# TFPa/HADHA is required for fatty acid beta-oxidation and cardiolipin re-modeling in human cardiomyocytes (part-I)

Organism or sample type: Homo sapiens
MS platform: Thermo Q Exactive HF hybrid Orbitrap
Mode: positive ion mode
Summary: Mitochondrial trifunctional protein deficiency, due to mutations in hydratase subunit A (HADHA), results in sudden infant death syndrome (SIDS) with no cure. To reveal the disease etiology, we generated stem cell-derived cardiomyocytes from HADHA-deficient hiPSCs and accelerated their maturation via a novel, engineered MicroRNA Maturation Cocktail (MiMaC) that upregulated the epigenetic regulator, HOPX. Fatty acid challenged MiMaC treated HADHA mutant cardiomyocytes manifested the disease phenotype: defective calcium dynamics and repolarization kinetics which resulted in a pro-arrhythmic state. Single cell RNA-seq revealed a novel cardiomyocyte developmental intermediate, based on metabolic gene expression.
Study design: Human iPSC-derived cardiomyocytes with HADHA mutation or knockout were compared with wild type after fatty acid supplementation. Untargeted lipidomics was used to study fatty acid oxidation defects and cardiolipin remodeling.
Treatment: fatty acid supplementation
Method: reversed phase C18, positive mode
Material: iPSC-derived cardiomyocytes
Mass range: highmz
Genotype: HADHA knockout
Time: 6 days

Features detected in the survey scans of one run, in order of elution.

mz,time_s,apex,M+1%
1989.8971,365,9.7e4,-
1598.6144,365,8.2e4,-
1540.3589,365,7.3e4,-
1495.0868,365,6.8e4,-
1395.8704,365,6.6e4,75
1633.0948,366,1.2e5,68
1926.4034,366,9.5e4,-
1954.9002,366,8.9e4,-
1928.4070,366,8.6e4,77
1555.6206,366,6.4e4,-
1981.8958,366,1.0e5,-
1600.0588,366,5.3e4,86
1546.1152,366,3.3e5,89
1472.1050,366,1.2e5,-
1946.3953,366,1.2e5,-
1958.3160,366,1.2e5,-
1510.1661,366,1.2e5,-
1578.0878,366,1.1e5,-
1970.8963,366,1.1e5,-
1977.8886,366,8.5e4,89
1921.8863,366,8.1e4,122
1980.2901,366,5.5e4,-
1987.3921,366,5.3e4,-
1998.8847,366,5.0e4,-
1909.3881,366,4.9e4,119
1596.6311,366,4.7e4,-
1907.8748,366,4.6e4,-
1542.6163,366,4.5e4,124
1571.2116,366,4.5e4,-
1626.0749,366,4.1e4,-
1538.1219,367,3.2e5,82
1606.0760,367,2.2e5,90
1591.1834,367,2.1e5,-
1632.0885,367,1.2e5,-
1537.6105,367,1.0e5,75
1427.1058,367,9.8e4,80
1204.7771,367,9.3e4,73
1926.8938,367,8.7e4,84
1943.8918,367,8.4e4,128
1561.6110,367,7.9e4,-
1942.4040,367,7.9e4,93
1583.0912,367,6.8e4,-
1954.3964,367,6.8e4,-
1557.6240,367,5.7e4,109
1546.6170,367,5.4e4,121
1504.1409,367,4.6e4,-
1512.5999,367,4.6e4,80
1505.1197,367,3.9e4,-
1900.3886,367,3.9e4,-
1553.2081,367,3.9e4,-
1209.7320,367,2.7e5,75
1548.6000,367,1.1e5,62
1559.5942,367,9.3e4,-
1453.1230,367,7.3e4,88
1584.5972,367,7.1e4,-
1991.8692,367,6.6e4,-
1917.8953,367,5.1e4,-
1899.8831,367,5.0e4,-
1920.3804,367,4.9e4,145
1918.8749,367,4.7e4,128
1573.1435,367,9.4e4,-
1908.8750,367,6.9e4,-
1910.8906,367,6.8e4,143
1523.5921,367,6.5e4,-
1919.3825,367,5.3e4,138
1984.3661,367,4.8e4,-
1540.5992,367,4.5e4,105
1529.6093,367,4.0e4,-
1534.0799,367,3.9e5,93
1569.0907,367,7.8e4,-
1256.0041,367,5.3e4,86
1556.0622,368,2.1e5,97
1561.0973,368,1.4e5,-
1569.2164,368,1.4e5,-
1471.0882,368,5.4e4,-
1528.0649,368,4.9e4,117
1480.1428,368,4.6e4,-
1919.8673,368,4.0e4,-
1462.0831,368,4.4e5,90
1448.1050,368,8.3e4,90
1582.0730,368,7.5e4,122
1578.1437,368,7.1e4,92
1536.6020,368,4.5e4,-
1232.7170,368,4.4e4,-
1506.0431,368,1.7e5,92
1484.0632,369,2.2e5,82
1386.1629,369,5.8e4,89
1470.0874,369,5.0e4,-
1308.0842,369,8.2e4,-
1231.7131,369,5.7e4,-
1510.0683,370,1.7e5,117
1402.1591,370,1.6e5,88
1376.1404,370,1.5e5,103
1587.1358,370,7.8e4,-
1540.0582,370,7.1e4,96
1309.0885,370,6.6e4,-
1286.0972,370,5.9e4,94
1488.0978,370,4.4e5,97
1496.1043,370,3.0e5,89
1417.8071,370,2.3e5,57
